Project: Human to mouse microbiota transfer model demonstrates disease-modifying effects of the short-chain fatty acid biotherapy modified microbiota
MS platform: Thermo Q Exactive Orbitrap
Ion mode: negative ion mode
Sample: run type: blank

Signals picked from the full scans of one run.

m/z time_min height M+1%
116.9284 12.93 9.8e4 -
137.0353 12.93 9.6e4 -
318.0399 12.95 1.5e5 -
694.7592 12.95 1.4e5 -
768.7330 12.95 1.3e5 -
760.7481 12.96 1.7e5 -
294.8859 12.98 1.3e5 -
124.9715 12.99 1.3e5 -
372.2211 12.99 1.1e5 -
130.0871 13.01 1.1e5 -
116.9343 13.01 1.0e5 -
282.2520 13.01 9.8e4 -
89.0243 13.02 1.4e5 -
548.8178 13.02 1.2e5 -
537.8299 13.02 1.1e5 -
233.1542 13.05 7.6e4 -
169.0980 13.07 1.5e5 -
140.9835 13.07 1.2e5 -
116.9284 13.08 1.2e5 -
252.0681 13.08 1.2e5 -
214.8326 13.08 8.6e4 -
732.0884 13.10 1.7e5 -
206.0465 13.10 1.2e5 -
256.9267 13.10 1.0e5 -
112.9855 13.10 9.6e4 -
696.7724 13.12 1.6e5 -
348.8879 13.12 1.2e5 -
185.1055 13.12 1.2e5 -
167.0575 13.12 9.7e4 -
126.9048 13.12 6.8e4 -
715.7512 13.13 1.6e5 -
621.8100 13.13 1.3e5 -
400.8955 13.13 9.7e4 -
746.7470 13.15 1.6e5 -
860.0434 13.15 1.4e5 -
666.2778 13.15 1.1e5 -
101.0241 13.15 8.7e4 -
950.6845 13.16 1.2e5 -
158.9440 13.16 1.2e5 -
294.8860 13.16 1.1e5 -
767.4102 13.16 8.6e4 -
128.0353 13.16 8.3e4 -
295.4050 13.16 7.3e4 -
462.8684 13.18 1.5e5 -
385.2339 13.18 8.9e4 -
813.7304 13.18 8.4e4 -
492.8293 13.19 1.1e5 -
94.9835 13.19 1.1e5 -
375.8679 13.19 1.1e5 -
115.0036 13.21 1.7e5 -
789.4016 13.21 1.5e5 -
473.8579 13.22 1.3e5 -
780.7483 13.22 1.2e5 -
752.0753 13.22 1.2e5 -
294.9208 13.24 1.1e5 -
983.6684 13.25 1.4e5 -
548.8181 13.25 1.2e5 -
674.7917 13.25 1.1e5 -
100.9783 13.27 1.4e5 -
643.7932 13.27 1.2e5 -
199.1702 13.29 1.3e5 -
821.7141 13.29 1.1e5 -
196.9355 13.29 1.0e5 -
732.0909 13.29 9.5e4 -
158.9760 13.29 7.9e4 -
392.8540 13.29 6.8e4 -
140.9335 13.30 9.1e4 -
140.9838 13.30 9.0e4 -
222.9247 13.30 7.0e4 -
164.9641 13.30 6.3e4 -
696.7721 13.32 1.4e5 -
768.7321 13.32 1.3e5 -
874.6959 13.32 1.1e5 -
534.8224 13.32 7.1e4 -
91.6383 13.32 5.5e4 -
640.7839 13.33 1.3e5 -
621.8081 13.33 1.1e5 -
418.8648 13.33 8.5e4 -
284.2675 13.33 7.3e4 -
754.0808 13.33 7.0e4 -
223.7979 13.33 6.7e4 -
95.9853 13.33 5.3e4 -
788.7319 13.36 1.2e5 -
905.6895 13.36 9.1e4 -
168.0500 13.36 7.9e4 -
841.7129 13.38 1.3e5 -
105.9358 13.38 8.3e4 -
716.7506 13.38 8.2e4 -
693.7663 13.39 1.1e5 -
115.0763 13.39 8.0e4 -
171.1391 13.39 6.3e4 -
336.8888 13.41 1.3e5 -
752.0745 13.41 1.1e5 -
531.2538 13.41 7.1e4 -
103.0148 13.42 6.1e4 -
614.7998 13.42 5.3e4 -
877.7032 13.44 1.2e5 -
652.7862 13.44 1.1e5 -
931.6854 13.44 6.6e4 -
651.7756 13.45 1.0e5 -
515.8288 13.45 9.9e4 74
400.8957 13.45 6.8e4 -
94.9641 13.47 5.1e4 -
694.7611 13.49 7.6e4 -
620.7809 13.49 7.1e4 -
727.7632 13.49 6.5e4 -
214.8327 13.49 6.2e4 -
780.7469 13.50 9.8e4 -
587.8027 13.50 9.3e4 -
564.7920 13.50 6.3e4 -
919.6956 13.50 5.2e4 -
526.8319 13.52 1.7e5 -
408.8543 13.52 1.7e5 -
682.7674 13.52 1.5e5 -
140.9837 13.52 7.2e4 -
114.0558 13.52 6.2e4 -
662.7691 13.53 1.6e5 -
375.8692 13.53 9.6e4 -
277.2169 13.53 8.7e4 -
292.9115 13.53 8.4e4 -
441.8629 13.53 7.0e4 -
222.9246 13.53 5.8e4 -
390.8691 13.53 5.3e4 -
206.9406 13.53 4.7e4 -
100.9972 13.55 1.4e5 -
144.9707 13.55 1.2e5 -
282.2519 13.55 7.7e4 -
142.9629 13.55 6.5e4 -
91.6384 13.55 4.1e4 -
100.9785 13.56 1.1e5 -
902.6804 13.56 9.5e4 -
185.1055 13.56 9.0e4 -
161.0454 13.56 8.1e4 -
534.8215 13.56 7.0e4 -
170.9967 13.56 5.2e4 -
719.7665 13.58 5.8e4 -
91.0399 13.58 4.5e4 -
96.9852 13.59 4.6e4 -
462.8701 13.61 9.3e4 -
618.7996 13.61 6.9e4 -
178.8150 13.61 6.3e4 -
223.7979 13.62 8.3e4 -
894.6964 13.62 7.9e4 -
830.7241 13.62 7.9e4 -
337.3891 13.64 5.5e4 -
286.0787 13.64 4.9e4 -
221.0818 13.64 4.9e4 -
496.3355 13.64 3.9e4 -
193.0715 13.65 6.9e4 -
235.1701 13.65 6.2e4 -
428.8577 13.65 4.6e4 -
103.0147 13.65 3.9e4 -
492.8290 13.67 1.5e5 -
235.1211 13.67 7.2e4 -
116.9343 13.67 6.9e4 -
102.0559 13.67 5.2e4 -
208.9345 13.67 5.0e4 -
799.7281 13.67 4.8e4 -
443.3542 13.67 3.8e4 -
515.8305 13.69 7.6e4 -
785.7244 13.69 6.8e4 -
167.0575 13.69 6.6e4 -
312.0108 13.69 4.2e4 -
629.7847 13.70 1.4e5 -
704.7578 13.70 9.7e4 -
453.3340 13.70 5.9e4 -
248.8950 13.70 4.3e4 -
304.9023 13.70 4.2e4 -
174.9538 13.72 5.5e4 -
137.1044 13.72 5.4e4 -
122.0854 13.72 4.4e4 -
597.3856 13.72 3.6e4 -
409.8662 13.73 1.7e5 -
145.0505 13.73 1.5e5 -
732.7403 13.73 9.2e4 -
796.7170 13.73 7.7e4 -
714.4742 13.73 5.7e4 -
924.6691 13.75 1.2e5 -
462.8465 13.75 1.1e5 -
512.8216 13.75 8.6e4 -
345.3785 13.75 7.0e4 -
504.8585 13.75 6.2e4 -
113.0243 13.75 5.0e4 -
735.7486 13.76 1.7e5 -
442.8531 13.76 1.5e5 -
674.7778 13.76 8.2e4 -
288.1566 13.76 6.0e4 -
451.8436 13.76 5.4e4 -
129.0920 13.76 4.4e4 -
724.7535 13.78 7.8e4 -
365.3746 13.78 7.3e4 -
357.3854 13.78 5.8e4 -
122.0246 13.78 4.5e4 -
830.7240 13.78 4.3e4 -
617.7736 13.79 6.1e4 -
390.8713 13.79 5.9e4 -
162.9669 13.79 5.0e4 -
428.8579 13.79 4.0e4 -
173.0453 13.79 3.9e4 -
138.9701 13.79 3.2e4 -
